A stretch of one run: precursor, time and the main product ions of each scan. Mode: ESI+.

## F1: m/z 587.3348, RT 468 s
(345.239;100) (243.173;69) (265.084;60) (125.056;46) (81.026;37) (327.156;30)
(349.141;25) (340.096;17) (257.065;17) (267.114;16)

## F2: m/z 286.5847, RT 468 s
(275.079;100) (266.071;57) (229.089;56) (265.076;22) (257.066;22) (276.076;21)
(152.062;16) (266.194;16) (267.156;16) (79.054;14)

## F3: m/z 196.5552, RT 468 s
(170.044;100) (161.037;71) (179.045;51) (134.021;46) (152.031;35) (143.026;26)
(152.061;20) (182.055;19) (185.058;16) (193.056;15)

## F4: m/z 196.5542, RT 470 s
(170.041;100) (161.036;56) (179.046;40) (193.058;28) (182.050;21) (152.033;20)
(134.019;20) (184.051;18) (143.026;15) (185.054;14)

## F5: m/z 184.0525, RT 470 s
(170.038;100) (141.959;58) (161.035;47) (152.030;46) (182.052;36) (179.041;35)
(123.088;23) (126.035;23) (143.009;23) (159.964;22)

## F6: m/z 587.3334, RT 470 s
(345.242;100) (349.138;48) (243.173;45) (81.032;43) (125.057;36) (135.114;24)
(265.082;22) (327.156;19) (346.238;18) (95.084;18)

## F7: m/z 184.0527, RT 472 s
(161.038;100) (170.042;84) (179.048;65) (182.047;56) (173.044;42) (134.021;41)
(143.024;32) (152.030;29) (115.030;27) (180.020;25)

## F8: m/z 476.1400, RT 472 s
(251.068;100) (371.105;21) (269.080;18) (229.083;15) (252.068;13) (245.117;13)
(270.080;6) (362.212;5) (360.132;4) (81.070;4)

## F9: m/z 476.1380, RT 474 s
(251.069;100) (269.079;17) (252.073;10) (229.083;6) (371.100;6) (266.070;5)
(245.118;4)

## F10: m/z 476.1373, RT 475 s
(251.068;100) (371.104;16) (229.088;14) (269.078;14) (252.074;11) (245.119;10)
(246.122;6) (230.095;5) (248.058;4)

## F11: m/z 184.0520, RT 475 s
(170.041;100) (161.036;99) (141.959;70) (179.048;56) (156.138;46) (173.044;45)
(162.999;44) (157.136;36) (97.973;30) (180.047;30)

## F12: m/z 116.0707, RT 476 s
(116.071;100) (115.980;5)

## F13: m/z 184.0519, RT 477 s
(170.042;100) (161.038;75) (182.049;66) (143.996;33) (143.023;27) (152.027;27)
(97.969;26) (141.960;23) (159.038;21) (179.038;21)

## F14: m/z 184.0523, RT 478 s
(170.041;100) (161.037;51) (179.047;34) (182.052;26) (142.974;19) (123.010;19)
(156.136;19) (159.973;17) (123.079;16) (161.105;14)

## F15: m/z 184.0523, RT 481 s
(170.040;100) (161.033;64) (159.966;56) (182.053;54) (143.996;47) (141.958;37)
(159.946;37) (150.028;28) (152.030;27) (177.960;27)

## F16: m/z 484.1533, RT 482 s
(259.095;100) (229.088;59) (211.082;26) (378.116;26) (266.069;23) (371.109;23)
(253.083;21) (370.111;20) (390.117;16) (265.065;16)

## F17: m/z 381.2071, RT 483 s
(313.144;100) (371.108;68) (257.069;24) (266.077;18) (314.150;15) (203.036;14)
(267.092;12) (285.039;12) (265.107;11) (119.087;11)

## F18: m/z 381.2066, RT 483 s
(313.143;100) (371.104;79) (229.084;23) (249.057;23) (257.069;20) (303.063;17)
(215.031;17) (131.049;16) (314.141;13) (271.101;12)

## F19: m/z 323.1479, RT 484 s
(281.083;100) (323.149;31) (253.088;20) (299.086;16) (227.070;15) (213.049;14)
(228.073;12) (282.092;11) (285.182;11) (255.067;11)

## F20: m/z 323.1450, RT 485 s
(281.079;100) (323.147;47) (299.086;40) (282.078;21) (239.069;18) (265.083;13)
(303.055;13) (271.097;12) (203.034;11) (175.140;10)

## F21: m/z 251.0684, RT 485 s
(251.069;100) (195.065;19) (135.075;9) (165.065;8) (193.085;8) (165.090;7)
(243.100;7) (196.071;6) (137.962;6) (89.961;6)

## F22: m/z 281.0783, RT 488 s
(281.076;100) (268.089;16) (245.118;14) (278.097;13) (175.044;13) (111.077;13)
(169.042;12) (197.051;11) (259.085;10) (139.002;10)

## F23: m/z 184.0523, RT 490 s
(170.040;100) (161.035;54) (141.958;33) (148.025;21) (179.049;20) (169.053;19)
(154.020;18) (97.972;17) (182.048;17) (151.817;16)

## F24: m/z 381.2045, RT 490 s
(313.144;100) (371.104;31) (381.202;29) (257.077;28) (314.149;25) (229.087;17)
(213.060;14) (345.240;13) (251.110;13) (325.060;13)

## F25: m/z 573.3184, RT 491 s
(345.240;100) (243.173;79) (349.140;70) (81.030;34) (346.241;23) (244.174;20)
(125.058;15) (347.252;12) (378.053;10) (303.059;8)

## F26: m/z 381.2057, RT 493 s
(313.146;100) (371.106;68) (229.084;27) (314.147;24) (271.101;22) (266.073;21)
(303.058;21) (187.076;12) (379.257;11) (379.069;11)

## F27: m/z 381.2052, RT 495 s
(313.145;100) (371.102;58) (257.072;44) (229.083;38) (314.146;24) (258.078;22)
(123.039;19) (121.032;19) (379.170;17) (288.080;16)

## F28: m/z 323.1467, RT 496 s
(281.080;100) (323.146;44) (272.067;29) (213.055;22) (282.081;21) (155.082;17)
(290.078;15) (227.076;14) (159.077;14) (239.064;13)

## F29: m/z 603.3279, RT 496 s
(345.241;100) (349.143;59) (81.032;49) (243.176;38) (346.247;31) (491.151;21)
(125.057;19) (281.078;12) (387.111;10) (386.114;10)

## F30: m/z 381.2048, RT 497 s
(313.147;100) (371.107;80) (314.153;34) (266.063;32) (203.032;31) (362.096;22)
(379.117;22) (212.084;20) (187.039;19) (143.027;19)

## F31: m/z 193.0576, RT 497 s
(170.040;100) (193.058;47) (143.023;46) (161.036;44) (128.063;39) (152.031;37)
(157.068;34) (135.043;24) (182.053;22) (151.039;21)

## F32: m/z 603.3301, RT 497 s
(349.141;100) (345.244;85) (243.171;51) (81.032;45) (346.246;33) (281.076;26)
(125.057;25) (183.097;13) (261.186;13) (491.657;13)

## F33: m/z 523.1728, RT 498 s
(265.085;100) (281.084;71) (266.087;40) (267.110;16) (282.082;13) (285.119;12)
(408.125;11) (432.999;10) (421.134;10) (159.035;9)

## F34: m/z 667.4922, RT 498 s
(345.237;100) (349.143;38) (243.173;29) (81.030;29) (346.241;18) (125.055;17)
(95.085;11) (350.159;7) (459.024;7) (229.082;7)

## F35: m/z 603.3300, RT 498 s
(345.239;100) (349.142;50) (281.078;23) (243.171;21) (125.057;20) (346.246;18)
(183.098;15) (386.120;12) (147.118;8) (244.180;7)

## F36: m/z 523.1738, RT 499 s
(265.085;100) (281.077;60) (282.081;19) (266.087;18) (299.088;16) (267.089;13)
(268.099;7) (267.122;7) (371.113;7) (167.111;7)

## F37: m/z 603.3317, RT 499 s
(345.243;100) (349.143;74) (243.172;32) (346.246;32) (125.058;21) (81.033;14)
(386.108;13) (345.202;12) (244.177;12) (183.099;11)

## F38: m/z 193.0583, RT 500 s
(161.037;100) (170.042;93) (135.046;60) (155.083;55) (152.030;35) (179.044;35)
(143.032;31) (178.023;26) (138.039;26) (175.009;25)

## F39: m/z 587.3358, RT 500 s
(345.242;100) (265.081;75) (81.032;55) (243.170;45) (361.228;25) (125.056;24)
(267.115;24) (327.156;23) (272.050;18) (345.102;16)

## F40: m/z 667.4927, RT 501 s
(345.239;100) (346.245;30) (125.058;29) (349.142;25) (243.170;24) (183.096;11)
(437.193;10) (203.109;8) (455.035;8) (119.091;8)

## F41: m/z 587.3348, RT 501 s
(345.242;100) (81.030;35) (349.144;34) (265.088;31) (244.180;28) (346.240;24)
(125.055;22) (257.067;21) (371.113;20) (372.110;18)

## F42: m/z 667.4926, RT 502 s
(345.241;100) (349.143;33) (346.244;29) (243.171;22) (323.152;9) (147.119;9)
(81.033;7) (350.131;7) (244.177;7) (335.078;6)

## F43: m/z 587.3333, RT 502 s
(345.240;100) (265.083;55) (243.177;53) (361.227;25) (229.087;23) (349.136;22)
(81.032;21) (346.241;19) (347.254;17) (327.154;17)

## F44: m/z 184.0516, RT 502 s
(179.047;100) (84.958;44) (182.052;43) (127.974;38) (153.069;38) (178.061;36)
(88.933;35) (181.053;35) (116.979;34) (130.973;34)

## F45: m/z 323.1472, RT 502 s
(281.076;100) (299.087;24) (300.106;16) (241.048;15) (227.073;14) (300.085;12)
(239.065;11) (285.124;11) (221.077;10) (297.113;10)

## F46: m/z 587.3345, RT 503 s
(345.240;100) (265.081;43) (243.179;33) (349.144;31) (346.242;26) (81.032;25)
(266.070;16) (244.173;16) (125.056;15) (331.230;15)

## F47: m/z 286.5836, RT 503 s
(275.074;100) (229.085;75) (266.068;35) (212.862;19) (238.057;17) (269.257;16)
(173.170;16) (175.026;16) (81.062;15) (257.054;15)

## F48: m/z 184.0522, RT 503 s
(182.050;100) (161.037;76) (170.044;45) (97.969;37) (179.045;30) (173.048;28)
(141.960;27) (116.973;27) (123.007;27) (171.979;27)

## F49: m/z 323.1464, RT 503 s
(281.080;100) (290.079;43) (323.142;27) (282.086;22) (299.085;21) (294.122;14)
(211.077;14) (255.066;13) (272.068;10) (157.063;10)

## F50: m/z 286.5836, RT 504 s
(229.086;100) (275.072;59) (266.067;19) (211.077;16) (266.259;13) (200.071;12)
(271.032;12) (185.063;11) (184.989;11) (229.120;11)

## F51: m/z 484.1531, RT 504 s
(259.097;100) (379.130;31) (369.106;20) (259.069;20) (245.121;18) (239.969;15)
(273.075;15) (260.096;15) (123.044;14) (212.065;14)

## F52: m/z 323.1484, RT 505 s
(281.080;100) (323.148;38) (299.098;19) (211.073;19) (215.079;14) (282.081;14)
(321.137;12) (187.040;12) (227.075;12) (200.085;12)

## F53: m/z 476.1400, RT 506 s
(251.067;100) (252.068;13) (371.109;11) (269.076;10) (275.075;8) (257.065;6)
(246.121;5) (230.089;5) (380.100;5) (185.087;5)

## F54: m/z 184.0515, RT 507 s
(161.036;100) (182.053;69) (179.045;30) (170.040;26) (141.957;26) (116.970;23)
(143.025;19) (174.997;18) (133.016;17) (113.963;16)

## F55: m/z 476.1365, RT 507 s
(251.069;100) (229.085;12) (252.070;11) (371.100;10) (269.081;8) (245.117;5)
(251.030;5)

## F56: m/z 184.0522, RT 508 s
(182.051;100) (170.047;98) (161.038;73) (179.048;62) (114.956;59) (152.028;51)
(143.024;48) (142.965;45) (131.972;37) (151.025;34)

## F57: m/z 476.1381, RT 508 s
(251.067;100) (269.079;23) (229.087;15) (252.073;13) (266.070;6) (245.103;6)
(380.107;6) (251.127;5) (270.077;5) (371.106;5)

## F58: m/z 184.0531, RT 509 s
(182.053;100) (161.035;52) (117.981;46) (170.045;46) (155.085;42) (167.992;25)
(150.016;25) (114.956;22) (111.077;22) (125.019;22)

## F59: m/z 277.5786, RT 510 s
(275.073;100) (266.067;33) (116.055;19) (273.077;18) (257.070;18) (99.985;16)
(274.083;15) (229.087;14) (149.006;14) (97.065;13)

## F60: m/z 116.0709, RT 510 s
(116.070;100) (115.961;11)

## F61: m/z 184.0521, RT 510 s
(182.050;100) (170.038;60) (179.046;53) (152.028;46) (171.044;38) (173.047;31)
(161.969;29) (146.960;28) (115.954;27) (117.067;27)

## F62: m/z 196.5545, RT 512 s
(170.040;100) (179.046;65) (161.036;47) (152.030;39) (143.024;29) (191.055;25)
(165.068;22) (184.054;17) (169.064;15) (182.053;15)

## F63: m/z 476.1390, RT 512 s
(251.068;100) (266.068;12) (257.065;11) (269.075;9) (371.101;9) (229.087;7)
(252.076;6) (473.240;6) (326.896;5) (230.088;5)

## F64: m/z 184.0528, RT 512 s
(161.036;100) (179.047;54) (182.053;44) (170.045;37) (178.052;28) (160.047;25)
(169.061;25) (101.944;23) (110.977;21) (141.936;20)

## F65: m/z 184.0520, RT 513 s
(170.040;100) (182.054;100) (161.038;77) (179.048;76) (178.058;46) (173.047;38)
(144.002;34) (160.061;26) (114.957;25) (132.031;24)

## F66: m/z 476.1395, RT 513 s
(251.068;100) (252.070;23) (371.103;23) (269.077;20) (229.084;17) (266.073;10)
(245.117;9) (230.096;9) (270.085;8) (380.112;8)

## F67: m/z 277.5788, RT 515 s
(275.078;100) (266.073;26) (265.086;22) (258.082;20) (229.085;19) (181.160;16)
(223.007;14) (264.076;13) (221.127;12) (252.054;12)

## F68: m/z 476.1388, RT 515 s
(251.070;100) (269.081;28) (229.088;18) (252.072;14) (371.107;8) (380.111;6)
(275.078;6) (230.094;5) (246.119;5) (245.117;5)

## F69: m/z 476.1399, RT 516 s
(251.068;100) (269.078;24) (229.085;21) (252.073;11) (380.111;9) (371.102;8)
(373.098;7) (211.072;6) (169.050;5) (233.113;5)

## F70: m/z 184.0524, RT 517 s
(141.960;100) (152.029;86) (159.970;73) (170.037;65) (161.034;61) (143.024;58)
(169.057;50) (165.066;48) (182.046;39) (158.957;36)

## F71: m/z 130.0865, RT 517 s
(130.085;100) (84.080;43) (86.095;12) (78.997;8) (91.054;6)

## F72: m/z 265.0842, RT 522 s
(265.085;100) (228.080;19) (191.007;17) (244.055;17) (109.137;15) (230.092;13)
(218.078;13) (97.995;13) (218.057;13) (236.008;13)

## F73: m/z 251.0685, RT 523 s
(251.066;100) (113.060;13) (185.055;9) (229.092;9) (195.096;5)

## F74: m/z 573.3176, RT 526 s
(345.244;100) (349.142;60) (243.171;51) (125.057;31) (346.245;24) (81.031;21)
(183.103;9) (345.067;7) (84.958;6) (251.071;6)

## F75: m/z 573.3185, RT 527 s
(345.237;100) (81.031;48) (349.144;47) (243.169;34) (346.244;33) (125.058;27)
(251.070;22) (143.064;11) (328.164;11) (362.066;11)

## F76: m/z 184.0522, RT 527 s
(179.045;100) (173.047;84) (174.040;75) (162.007;66) (161.034;62) (112.931;58)
(177.049;58) (182.040;58) (160.031;48) (170.040;41)

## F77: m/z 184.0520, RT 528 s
(182.048;100) (179.043;65) (159.970;62) (170.041;58) (116.975;44) (173.045;43)
(155.980;42) (160.046;39) (161.038;34) (179.975;33)

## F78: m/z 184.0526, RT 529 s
(170.041;100) (114.956;54) (184.055;45) (143.961;43) (161.970;41) (182.051;39)
(159.969;33) (161.037;29) (178.055;27) (138.025;26)

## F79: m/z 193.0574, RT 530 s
(135.046;100) (170.039;81) (152.028;79) (134.020;65) (193.057;51) (179.049;49)
(89.960;46) (161.043;43) (80.949;34) (126.003;30)

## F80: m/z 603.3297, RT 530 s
(345.239;100) (81.030;36) (349.140;33) (125.058;21) (346.243;19) (243.169;16)
(281.077;11) (183.095;9) (280.133;8) (279.129;8)

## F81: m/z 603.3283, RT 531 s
(349.146;100) (345.239;95) (243.171;31) (125.059;28) (81.032;23) (346.237;18)
(491.151;14) (281.079;12) (217.048;11) (349.098;11)

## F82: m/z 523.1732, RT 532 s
(265.085;100) (281.078;51) (267.093;34) (299.090;18) (266.082;14) (293.203;10)
(283.097;9) (279.109;8) (155.047;8) (243.063;8)

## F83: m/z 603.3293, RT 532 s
(345.239;100) (349.137;71) (243.174;41) (346.247;23) (125.057;18) (81.030;16)
(261.185;15) (386.110;14) (183.101;13) (281.087;13)

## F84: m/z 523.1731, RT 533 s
(265.087;100) (281.076;60) (267.098;19) (266.088;18) (260.110;10) (386.105;9)
(267.069;8) (295.144;8) (203.192;8) (163.147;8)

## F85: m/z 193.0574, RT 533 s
(193.055;100) (170.040;97) (135.044;95) (143.026;83) (179.030;62) (161.035;59)
(155.089;49) (136.051;35) (187.060;35) (178.024;29)

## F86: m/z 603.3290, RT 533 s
(345.240;100) (349.137;52) (243.173;48) (81.031;42) (125.058;42) (346.244;26)
(244.177;20) (315.056;10) (240.908;10) (281.072;10)

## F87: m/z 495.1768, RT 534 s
(265.083;100) (267.103;35) (251.067;25) (269.085;11) (266.083;9) (252.072;6)
(267.039;5) (274.094;5) (379.110;4)

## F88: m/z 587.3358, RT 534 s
(345.242;100) (265.084;62) (349.140;43) (125.055;40) (243.170;35) (331.195;35)
(81.030;32) (266.084;30) (267.096;28) (259.095;23)

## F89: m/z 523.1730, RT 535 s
(265.085;100) (281.079;27) (411.132;14) (267.097;12) (266.082;11) (218.081;8)
(107.084;8) (285.116;8) (265.047;8) (184.957;7)

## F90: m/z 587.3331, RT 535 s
(243.173;100) (345.243;92) (349.140;45) (265.086;36) (125.062;31) (371.107;26)
(266.072;21) (183.100;21) (81.032;19) (95.085;17)

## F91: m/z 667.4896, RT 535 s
(345.241;100) (346.245;45) (81.031;27) (349.139;22) (81.067;20) (437.193;17)
(367.153;13) (449.079;13) (236.124;12) (420.481;12)

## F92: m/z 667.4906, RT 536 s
(345.238;100) (346.257;21) (81.031;21) (349.143;14) (125.059;14) (309.062;10)
(244.171;9) (426.655;9) (243.163;8) (183.100;7)

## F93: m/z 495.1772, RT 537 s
(265.084;100) (251.068;35) (267.096;32) (266.087;28) (252.079;7) (268.106;5)
(386.108;4)

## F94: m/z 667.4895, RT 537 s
(345.237;100) (349.138;66) (243.177;35) (350.150;26) (81.030;23) (341.216;20)
(229.089;19) (333.019;18) (109.103;17) (245.067;17)

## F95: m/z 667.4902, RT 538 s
(345.241;100) (349.141;41) (243.170;33) (346.242;28) (81.031;17) (125.058;14)
(349.100;13) (665.415;10) (183.100;9) (435.131;9)

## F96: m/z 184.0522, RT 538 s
(170.041;100) (114.959;56) (143.962;38) (182.050;35) (161.035;32) (162.008;29)
(182.200;29) (160.043;27) (142.974;25) (141.965;24)

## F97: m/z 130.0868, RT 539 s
(130.087;100) (84.081;34)

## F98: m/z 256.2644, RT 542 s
(256.264;100) (229.050;88) (217.050;28) (205.050;26) (227.072;19) (189.053;19)
(213.055;18) (244.074;18) (243.067;16) (201.055;14)

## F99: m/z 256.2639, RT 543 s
(256.265;100) (229.050;62) (227.071;21) (205.049;19) (189.055;14) (217.049;10)
(229.089;8) (201.053;8) (243.062;6) (161.061;6)

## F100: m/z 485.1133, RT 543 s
(259.099;100) (369.108;76) (189.051;72) (229.088;60) (485.115;57) (243.099;48)
(273.078;39) (379.110;30) (245.118;25) (256.262;24)

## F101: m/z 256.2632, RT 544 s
(256.263;100) (229.050;97) (227.069;31) (201.056;31) (217.048;21) (205.050;19)
(189.054;15) (244.072;14) (202.029;12) (226.065;10)

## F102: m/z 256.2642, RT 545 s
(229.049;100) (256.264;53) (227.070;31) (217.049;19) (189.056;17) (213.053;15)
(205.051;14) (202.026;14) (201.052;14) (243.062;10)

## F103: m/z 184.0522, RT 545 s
(169.051;100) (143.958;81) (182.052;72) (143.995;70) (179.052;70) (97.964;64)
(160.036;64) (181.065;59) (161.037;58) (123.008;55)

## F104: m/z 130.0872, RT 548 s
(130.087;100) (84.081;30) (108.989;8)

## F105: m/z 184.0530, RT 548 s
(161.035;100) (182.053;94) (101.950;52) (173.094;36) (133.039;34) (141.936;32)
(157.068;31) (134.020;29) (152.030;29) (168.043;28)

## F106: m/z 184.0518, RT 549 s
(161.036;100) (113.967;37) (173.047;30) (161.967;30) (182.057;30) (152.034;27)
(155.074;22) (140.147;20) (135.961;20) (145.065;19)

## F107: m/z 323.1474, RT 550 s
(281.075;100) (323.149;72) (290.076;55) (282.080;28) (256.083;28) (321.164;27)
(241.048;24) (109.100;23) (177.048;22) (257.114;21)

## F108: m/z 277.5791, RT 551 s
(275.073;100) (266.073;65) (257.066;33) (229.086;23) (273.251;23) (267.062;19)
(216.042;19) (115.007;18) (175.115;18) (187.043;18)

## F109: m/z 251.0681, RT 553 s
(251.069;100) (193.076;15) (195.062;12) (236.031;10) (85.062;10) (124.046;9)
(161.095;9)

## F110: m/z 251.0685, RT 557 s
(251.070;100) (85.065;7) (195.067;7) (248.091;6) (208.970;6) (233.116;6)
(229.045;5) (195.199;5) (235.136;3)

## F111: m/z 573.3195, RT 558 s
(345.240;100) (349.139;36) (125.057;35) (346.244;34) (243.175;26) (183.094;15)
(81.032;11) (251.069;10) (244.176;10) (347.251;8)

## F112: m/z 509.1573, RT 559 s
(281.078;100) (251.069;75) (265.082;51) (269.082;25) (299.089;15) (266.094;15)
(252.076;12) (259.099;12) (229.087;11) (230.091;9)

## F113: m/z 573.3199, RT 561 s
(345.241;100) (346.241;50) (349.139;43) (343.228;30) (243.173;20) (125.058;19)
(247.141;15) (347.265;15) (313.165;13) (345.072;13)

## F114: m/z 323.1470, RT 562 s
(281.081;100) (323.147;38) (239.069;19) (241.053;19) (297.116;19) (209.062;10)
(244.078;10) (271.096;9) (202.099;8) (185.062;8)

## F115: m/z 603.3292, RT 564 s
(345.241;100) (349.144;37) (243.169;20) (346.245;18) (244.176;12) (81.031;11)
(125.057;9) (281.088;8) (143.068;6) (248.060;5)

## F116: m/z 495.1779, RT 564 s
(265.083;100) (251.068;41) (267.100;25) (266.084;15) (269.076;12) (131.002;11)
(213.054;7) (252.073;7) (264.920;5) (253.085;5)

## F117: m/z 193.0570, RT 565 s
(135.044;100) (193.058;73) (161.039;56) (161.168;54) (179.046;50) (115.033;25)
(152.026;25) (191.053;24) (188.064;22) (152.200;21)

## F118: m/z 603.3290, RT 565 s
(345.239;100) (349.140;68) (243.174;51) (346.245;28) (81.031;19) (491.140;12)
(261.183;11) (163.143;9) (221.193;9) (166.095;8)

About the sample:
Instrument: maXis 4G
Sample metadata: method: maXis 4G LC-MS; run type: blank
Study: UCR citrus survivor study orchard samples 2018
